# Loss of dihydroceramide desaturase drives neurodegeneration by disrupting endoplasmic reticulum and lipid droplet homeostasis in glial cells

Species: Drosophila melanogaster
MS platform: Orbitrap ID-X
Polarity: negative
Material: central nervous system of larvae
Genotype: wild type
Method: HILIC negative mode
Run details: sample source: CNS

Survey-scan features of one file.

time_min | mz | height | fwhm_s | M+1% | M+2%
11.35 | 166.957 | 2.2e3 | 15 | - | -
11.38 | 124.040 | 3.7e3 | 8 | - | -
11.38 | 136.077 | 2.0e3 | 72 | - | -
11.41 | 230.914 | 4.0e3 | 171 | - | -
11.41 | 94.993 | 3.1e3 | 15 | - | -
11.41 | 144.057 | 2.8e3 | 12 | - | -
11.41 | 142.041 | 2.7e3 | 10 | - | -
11.41 | 170.997 | 2.6e3 | 23 | - | -
11.41 | 171.139 | 1.9e3 | 69 | - | -
11.44 | 74.994 | 4.3e3 | 31 | - | -
11.44 | 100.040 | 3.8e3 | 49 | - | -
11.44 | 137.035 | 3.5e3 | 12 | - | -
11.44 | 105.046 | 2.5e3 | 15 | - | -
11.44 | 156.041 | 2.0e3 | 37 | - | -
11.44 | 108.045 | 1.9e3 | 25 | - | -
11.48 | 98.025 | 2.2e4 | 15 | - | -
11.48 | 157.052 | 1.0e4 | 13 | - | -
11.48 | 99.019 | 9.3e3 | 35 | - | -
11.48 | 171.067 | 4.9e3 | 41 | - | -
11.48 | 124.040 | 4.5e3 | 19 | - | -
11.48 | 136.051 | 4.0e3 | 19 | - | -
11.48 | 155.046 | 3.2e3 | 15 | - | -
11.48 | 154.942 | 3.0e3 | 31 | - | -
11.48 | 85.029 | 2.9e3 | 10 | - | -
11.48 | 138.935 | 2.9e3 | 29 | - | -
11.48 | 374.879 | 2.7e3 | 69 | - | -
11.48 | 157.087 | 2.5e3 | 44 | - | -
11.48 | 123.056 | 2.5e3 | 12 | - | -
11.48 | 160.015 | 2.3e3 | 35 | - | -
11.48 | 185.082 | 2.2e3 | 33 | - | -
11.48 | 196.926 | 2.0e3 | 19 | - | -
11.51 | 74.025 | 2.3e4 | 31 | - | -
11.51 | 96.009 | 4.2e3 | 27 | - | -
11.51 | 394.872 | 3.6e3 | 50 | - | -
11.51 | 110.025 | 3.2e3 | 23 | - | -
11.51 | 112.040 | 3.2e3 | 21 | - | -
11.51 | 214.833 | 2.5e3 | 81 | - | -
11.51 | 127.897 | 2.1e3 | 15 | - | -
11.54 | 90.971 | 1.0e4 | 217 | - | -
11.54 | 191.020 | 6.9e3 | 17 | - | -
